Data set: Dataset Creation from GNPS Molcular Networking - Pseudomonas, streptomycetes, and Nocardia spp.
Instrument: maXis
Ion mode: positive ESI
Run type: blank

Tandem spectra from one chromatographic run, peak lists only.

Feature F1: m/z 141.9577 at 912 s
m/z;Relative intensity [%]
124.076;9
122.020;23
121.968;7
118.997;5
118.944;6
113.963;11
104.009;22
102.092;8
101.951;11
99.004;16
98.975;5
97.970;8
92.049;5
90.989;5
88.076;14
86.017;5
84.960;100
82.013;5
80.993;16
78.997;7
74.060;9
73.028;5
71.049;7
70.980;6
69.070;5
62.982;23
56.966;5
56.941;11

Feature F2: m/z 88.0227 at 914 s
m/z;Relative intensity [%]
86.059;18
82.981;43
82.945;15
78.986;15
72.938;77
71.070;23
70.065;100
69.032;16
68.050;11
62.983;16
60.973;12
56.965;77
56.021;15
55.982;28
55.934;16
54.033;13

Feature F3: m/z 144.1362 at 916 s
m/z;Relative intensity [%]
144.139;7
142.086;18
131.963;7
124.015;50
122.019;64
118.066;36
113.030;11
106.004;12
104.009;45
102.093;12
99.003;13
97.066;7
96.082;8
91.056;10
90.988;15
88.076;17
84.960;100
82.987;7
80.993;41
78.997;8
74.060;8
67.053;7
64.978;13
62.982;18
62.928;9
60.987;22
56.965;21
56.941;9

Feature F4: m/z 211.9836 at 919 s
m/z;Relative intensity [%]
196.907;3
194.908;4
194.081;10
193.076;100
185.070;11
183.152;5
169.075;15
167.060;3
158.927;3
155.079;3
155.001;3
146.033;4
138.128;4
131.930;3
120.045;4
119.086;2
116.000;3
110.060;3
102.970;4
98.061;12
97.991;6
91.055;2
86.096;8
84.960;85
71.085;3
70.065;22
67.054;3
58.961;3

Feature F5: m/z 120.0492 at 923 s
m/z;Relative intensity [%]
110.061;2
96.996;7
93.053;7
92.050;100
78.985;16
72.081;5
66.042;2
66.034;3
65.038;76

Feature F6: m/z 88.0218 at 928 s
m/z;Relative intensity [%]
82.980;17
81.937;26
80.941;8
79.941;7
78.996;10
77.942;8
72.937;95
71.939;7
71.067;9
70.065;100
59.036;10
57.936;8
56.965;52
55.980;78
55.934;16

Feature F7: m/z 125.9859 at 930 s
m/z;Relative intensity [%]
124.075;13
124.039;5
124.014;2
110.976;3
102.970;3
96.081;17
84.960;100
82.013;2
81.057;3
80.050;9
79.053;2
78.034;4
68.982;3
56.965;5

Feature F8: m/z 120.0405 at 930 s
m/z;Relative intensity [%]
120.044;17
110.060;5
96.995;5
93.053;5
92.049;100
78.984;13
72.081;11
66.043;5
65.038;72
56.965;3

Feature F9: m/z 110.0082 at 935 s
m/z;Relative intensity [%]
108.082;8
105.004;16
101.943;8
99.948;94
97.991;16
96.988;23
92.049;18
90.948;61
88.989;8
87.996;8
87.004;48
86.993;59
84.960;8
83.983;14
82.981;14
82.014;27
77.999;8
72.937;100
68.982;57
68.952;15
68.943;8
67.935;30
66.948;8
66.019;9
60.957;13
56.965;28
55.980;25
55.935;13

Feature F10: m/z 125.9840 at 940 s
m/z;Relative intensity [%]
124.076;11
124.039;9
110.975;2
100.026;2
97.991;4
96.082;18
96.045;6
94.065;2
84.960;100
83.975;3
82.981;3
82.066;2
81.034;3
80.049;9
68.982;2
56.965;8
55.934;2

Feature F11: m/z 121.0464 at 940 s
m/z;Relative intensity [%]
99.948;2
97.994;2
96.995;5
96.081;8
96.044;3
93.053;4
92.049;99
80.049;4
78.985;16
69.069;2
66.042;4
65.038;100
56.964;4

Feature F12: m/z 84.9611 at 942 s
m/z;Relative intensity [%]
84.959;100
82.981;29
82.013;20
81.938;39
80.992;48
78.997;43
71.981;26
70.065;54
68.983;15
60.958;33
56.964;37
54.987;14

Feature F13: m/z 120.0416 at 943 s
m/z;Relative intensity [%]
120.045;14
96.995;8
93.053;4
92.049;100
78.984;9
72.081;9
66.041;6
65.039;90

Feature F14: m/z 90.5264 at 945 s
m/z;Relative intensity [%]
88.952;9
82.979;10
82.015;100
80.034;10
79.017;13
73.937;9
72.966;11
72.937;53
71.939;7
71.029;26
70.982;6
70.941;9
65.039;66
65.010;7
62.929;16
62.024;13
62.014;9
58.961;10
57.935;18
56.964;25
55.980;50
55.935;27

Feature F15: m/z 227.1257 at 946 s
m/z;Relative intensity [%]
223.052;28
208.058;9
207.055;33
196.917;9
192.045;10
186.100;8
184.103;14
181.950;9
181.075;8
179.060;17
163.940;25
149.013;10
145.930;27
143.997;15
125.985;8
119.950;24
118.943;11
117.981;9
114.972;23
101.950;24
98.973;9
97.992;9
86.096;13
84.960;100
82.073;9
72.936;11
56.965;9
55.934;14

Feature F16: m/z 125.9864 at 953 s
m/z;Relative intensity [%]
124.076;16
124.039;3
110.975;3
100.024;2
96.081;19
84.960;100
83.976;2
82.981;2
82.064;4
81.033;2
80.049;9
70.066;2
69.070;2
68.982;2
56.965;7

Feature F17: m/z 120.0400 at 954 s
m/z;Relative intensity [%]
96.995;5
93.053;5
92.050;100
78.984;14
72.081;9
66.041;5
66.034;4
65.038;68

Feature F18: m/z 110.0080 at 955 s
m/z;Relative intensity [%]
107.951;8
105.004;24
101.951;10
99.948;100
98.986;16
98.951;30
97.992;13
96.009;9
93.056;14
92.048;11
90.949;54
86.993;44
84.959;10
84.044;8
82.979;15
82.014;12
81.938;8
80.941;15
72.937;52
70.979;10
69.985;17
68.982;77
67.934;23
67.041;9
66.019;22
65.039;12
56.964;37
55.982;31

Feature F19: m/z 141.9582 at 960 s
m/z;Relative intensity [%]
125.078;7
124.076;24
122.050;11
122.020;21
121.966;12
120.022;5
104.008;17
102.022;7
101.949;10
98.096;10
97.992;9
97.971;8
96.082;14
95.050;9
90.987;7
88.076;9
84.959;100
82.015;8
80.993;18
74.929;5
74.060;8
71.050;6
70.980;7
65.039;5
62.982;9
62.929;7
60.987;6
56.964;19

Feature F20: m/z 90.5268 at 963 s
m/z;Relative intensity [%]
88.023;12
83.975;9
82.014;100
81.959;8
81.937;20
81.028;9
72.938;96
71.029;58
70.941;11
68.010;10
65.038;96
61.008;13
59.929;15
57.933;10
56.964;34
55.982;47
55.933;20

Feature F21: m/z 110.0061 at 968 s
m/z;Relative intensity [%]
105.002;23
100.949;23
100.024;26
99.948;97
97.990;33
97.953;22
96.989;27
96.937;12
93.056;21
92.049;20
90.947;37
87.004;17
86.992;63
84.960;19
82.980;14
82.065;22
82.015;18
81.938;19
72.937;100
70.978;14
69.983;23
69.045;23
68.982;79
67.042;25
60.044;18
56.964;44
55.981;36
55.935;34

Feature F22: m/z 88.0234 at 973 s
m/z;Relative intensity [%]
82.014;8
81.938;59
72.938;98
72.043;11
71.068;15
70.065;100
70.013;24
65.965;12
57.934;21
56.965;54
55.981;16
55.934;8

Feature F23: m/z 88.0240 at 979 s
m/z;Relative intensity [%]
86.097;6
82.980;30
81.938;7
80.994;7
79.018;14
78.985;7
75.010;5
72.937;48
72.045;9
71.069;8
70.065;100
60.986;6
60.045;9
58.959;6
56.964;37
55.980;31

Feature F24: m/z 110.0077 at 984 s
m/z;Relative intensity [%]
108.085;7
107.001;5
100.957;6
100.023;9
99.948;100
97.009;6
96.068;9
92.048;7
90.947;15
89.964;6
88.993;11
87.995;5
87.005;7
86.993;43
86.942;7
82.980;18
82.065;10
81.960;6
81.938;7
78.000;13
72.937;27
70.065;10
68.982;41
68.952;12
65.940;6
57.934;6
56.965;20
55.981;16

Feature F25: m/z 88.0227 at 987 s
m/z;Relative intensity [%]
86.061;10
82.998;18
82.980;48
81.939;29
72.937;72
71.067;12
70.942;10
70.892;8
70.066;100
68.049;13
60.957;11
57.936;11
55.981;44
55.934;52
54.985;14

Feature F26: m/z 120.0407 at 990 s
m/z;Relative intensity [%]
120.044;14
96.996;8
93.054;8
92.050;99
90.033;2
78.985;24
72.080;13
66.042;5
66.033;2
65.039;100
56.965;3

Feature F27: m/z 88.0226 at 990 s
m/z;Relative intensity [%]
86.060;8
82.979;13
81.961;7
81.937;30
80.991;7
79.017;11
78.997;9
72.938;66
70.065;100
70.012;9
68.999;8
68.942;7
68.048;11
65.038;12
59.999;10
58.962;15
57.954;10
57.934;12
56.965;19
55.981;23
55.934;22

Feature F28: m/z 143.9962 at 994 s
m/z;Relative intensity [%]
131.961;8
124.076;11
124.016;34
122.019;30
121.967;9
118.995;7
106.005;10
104.008;35
102.091;8
101.949;10
99.004;14
97.991;13
97.010;8
96.082;8
91.054;15
90.989;15
88.076;42
84.960;100
82.013;7
80.993;21
78.997;13
74.061;10
64.977;9
62.982;35
62.929;9
60.987;24
58.960;8
56.942;8

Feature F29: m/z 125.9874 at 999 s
m/z;Relative intensity [%]
124.076;13
124.040;4
110.975;3
106.028;2
102.970;3
97.084;4
96.081;17
96.045;3
93.020;3
86.992;2
85.963;3
84.960;100
82.981;5
82.066;2
81.057;2
80.050;6
78.034;2
56.965;10

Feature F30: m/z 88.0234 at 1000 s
m/z;Relative intensity [%]
86.059;13
82.980;29
81.938;86
72.937;77
71.940;20
70.065;100
65.038;16
60.958;9
57.935;11
56.964;92
56.050;27
55.981;53
55.934;53

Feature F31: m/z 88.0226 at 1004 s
m/z;Relative intensity [%]
86.060;32
85.014;10
82.979;10
81.937;14
80.988;7
80.940;9
77.943;10
72.937;95
71.940;21
70.942;9
70.065;100
67.003;9
62.980;9
60.956;7
59.931;8
56.964;69
55.981;9
55.934;20
55.018;9

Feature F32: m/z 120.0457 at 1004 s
m/z;Relative intensity [%]
120.045;14
110.061;3
96.996;7
93.053;6
93.046;2
92.050;100
90.948;2
78.985;13
72.080;12
66.042;4
65.038;78

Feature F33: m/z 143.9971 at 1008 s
m/z;Relative intensity [%]
142.086;21
134.010;8
124.074;9
124.015;43
122.019;27
121.965;11
118.066;23
117.058;7
109.101;6
106.005;21
104.009;34
102.970;6
102.092;5
99.004;24
97.991;6
91.054;9
90.988;12
88.076;20
84.960;100
80.993;29
78.997;12
67.052;6
64.978;8
62.982;25
62.929;13
60.987;13
58.961;5
56.965;11

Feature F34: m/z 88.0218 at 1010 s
m/z;Relative intensity [%]
86.060;7
84.944;7
82.980;8
81.938;22
78.997;9
72.937;82
72.089;10
72.045;8
71.069;17
70.065;100
70.012;9
68.951;8
68.050;7
68.017;8
60.958;10
57.934;9
56.965;58
55.982;18
55.937;9

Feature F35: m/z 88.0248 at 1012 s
m/z;Relative intensity [%]
83.984;7
82.981;19
82.014;7
81.937;13
81.034;8
80.985;10
79.019;9
77.978;8
72.938;24
71.940;13
71.013;7
70.065;100
68.982;8
68.049;8
59.030;9
56.965;79
55.980;27
55.934;7

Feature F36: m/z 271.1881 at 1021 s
m/z;Relative intensity [%]
271.189;100
264.962;7
260.103;8
258.934;8
250.945;9
246.958;9
229.217;8
229.072;15
227.932;8
217.935;7
211.988;8
209.032;8
207.045;7
192.011;7
191.943;8
188.918;35
188.863;8
186.919;13
182.987;7
178.073;8
155.037;8
149.013;12
148.076;8
131.997;15
99.987;9
86.097;9
84.959;52
69.071;8

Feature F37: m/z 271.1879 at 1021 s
m/z;Relative intensity [%]
271.188;100
266.948;8
260.939;13
246.950;17
244.938;9
228.961;15
224.938;8
222.939;10
213.147;12
211.145;13
210.953;11
192.944;11
191.940;11
189.077;9
188.919;18
154.042;7
149.013;19
137.018;8
135.029;20
134.040;7
131.002;18
117.997;13
116.003;7
113.986;16
113.962;9
99.986;11
97.991;7
84.960;33

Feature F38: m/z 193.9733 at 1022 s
m/z;Relative intensity [%]
188.972;19
183.000;12
176.077;12
174.147;13
149.015;17
148.028;16
146.029;18
135.045;36
132.082;12
131.001;23
129.021;22
128.019;42
123.963;15
123.023;12
120.045;14
111.010;29
110.010;56
109.991;14
107.049;24
100.025;26
98.058;17
95.085;22
84.960;65
82.014;20
70.065;20
60.045;12
58.960;100
56.965;26

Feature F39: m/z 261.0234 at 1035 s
m/z;Relative intensity [%]
256.962;7
237.908;7
236.948;13
230.929;8
226.044;7
225.043;100
223.063;6
218.918;6
215.018;5
210.974;6
207.032;17
201.081;5
200.090;9
196.004;5
191.000;6
189.036;5
177.006;6
175.064;11
149.013;9
131.002;6
127.111;8
125.038;7
121.032;8
120.031;7
116.986;6
102.020;49
84.960;31
84.009;63

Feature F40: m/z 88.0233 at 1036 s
m/z;Relative intensity [%]
84.977;8
82.978;12
81.937;84
79.943;10
79.018;12
72.938;18
71.069;20
70.941;19
70.065;100
69.035;8
68.951;14
65.038;9
62.982;8
60.957;11
57.935;7
56.965;70
56.049;10
55.980;37

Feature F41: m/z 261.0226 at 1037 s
m/z;Relative intensity [%]
254.954;10
245.101;7
236.947;23
234.934;9
226.045;7
225.042;51
223.064;8
212.152;7
211.109;8
208.950;8
207.034;11
201.077;9
196.008;15
190.089;7
189.080;7
182.086;8
167.023;10
154.967;7
143.998;16
143.048;22
125.037;34
112.990;14
102.020;32
100.025;8
88.954;9
85.011;17
84.960;27
84.009;100

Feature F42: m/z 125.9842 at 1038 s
m/z;Relative intensity [%]
124.076;22
124.041;2
100.025;2
96.081;24
96.045;5
94.066;3
86.993;5
85.963;3
84.960;100
82.065;4
82.014;2
81.069;2
81.057;4
80.049;6
79.054;8
78.033;4
68.050;3
56.964;3

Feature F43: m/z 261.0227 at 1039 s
m/z;Relative intensity [%]
256.949;12
246.149;18
240.950;11
236.947;53
225.045;18
217.956;12
215.168;10
214.122;22
207.033;25
202.995;10
200.925;18
197.102;11
196.911;13
191.932;12
172.942;12
143.047;24
134.941;17
130.058;11
125.035;42
120.044;18
120.031;23
109.103;15
102.020;90
97.993;16
86.008;33
84.959;59
84.009;100
75.026;11

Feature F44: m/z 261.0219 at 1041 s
m/z;Relative intensity [%]
254.960;18
248.944;15
245.086;15
236.948;100
225.044;64
212.944;17
209.010;16
200.926;19
199.043;15
196.008;24
188.919;17
188.071;17
182.979;15
158.925;18
143.996;22
134.005;22
131.001;53
127.034;16
126.035;22
125.038;37
121.032;40
120.031;21
103.020;20
102.020;72
86.007;44
84.959;54
84.010;90
56.965;18

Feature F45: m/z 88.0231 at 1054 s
m/z;Relative intensity [%]
86.098;9
86.062;15
82.980;7
81.936;22
79.939;7
73.051;6
72.938;78
71.939;6
70.065;100
66.985;7
63.022;6
56.965;39
55.980;5
53.939;5

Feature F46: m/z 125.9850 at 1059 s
m/z;Relative intensity [%]
124.076;16
124.040;7
97.992;3
96.080;14
84.960;100
82.981;4
82.014;2
56.965;6

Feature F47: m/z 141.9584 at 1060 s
m/z;Relative intensity [%]
124.075;19
122.021;39
118.997;10
115.024;7
113.964;7
104.009;18
102.971;8
102.091;14
101.950;8
99.003;8
97.992;20
96.080;12
92.049;14
88.075;24
84.959;100
82.013;8
81.070;11
80.994;14
74.060;8
71.952;8
71.049;9
70.980;13
69.068;9
62.982;22
62.930;21
60.986;17
56.964;12
55.934;16

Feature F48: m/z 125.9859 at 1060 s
m/z;Relative intensity [%]
124.076;21
124.040;8
110.976;2
102.971;3
96.080;21
96.044;3
86.060;2
84.960;100
82.980;3
82.014;3
81.070;2
81.056;2
80.049;5
79.054;6
69.070;3
56.965;7

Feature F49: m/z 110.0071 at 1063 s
m/z;Relative intensity [%]
105.004;19
101.024;8
100.944;21
99.948;100
97.953;19
96.988;22
95.953;16
93.045;11
90.948;39
87.005;27
86.992;81
82.996;7
82.981;29
82.065;22
82.014;11
81.937;12
80.050;7
79.019;11
72.937;45
70.979;11
68.982;52
68.944;7
67.935;11
66.019;7
65.039;8
58.959;7
56.964;45
55.981;50

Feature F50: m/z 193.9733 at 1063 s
m/z;Relative intensity [%]
169.945;16
134.945;15
130.017;20
128.018;20
126.971;14
124.992;13
114.971;17
112.006;14
111.009;19
110.008;100
107.049;22
102.950;13
100.027;15
99.987;33
98.098;18
96.986;13
95.085;22
86.994;12
85.946;12
84.959;59
82.014;37
74.930;18
70.980;14
70.065;32
68.981;29
67.021;12
66.019;16
58.961;97

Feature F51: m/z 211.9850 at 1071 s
m/z;Relative intensity [%]
210.058;2
194.080;10
193.076;100
192.069;7
185.069;5
183.148;3
181.054;3
169.076;21
146.013;2
144.990;2
141.001;3
138.128;2
131.930;4
131.001;3
125.985;2
115.958;2
114.091;5
105.045;4
102.970;3
98.061;4
97.991;6
88.952;9
86.096;9
84.960;64
81.070;2
70.066;16
67.055;2
58.960;3
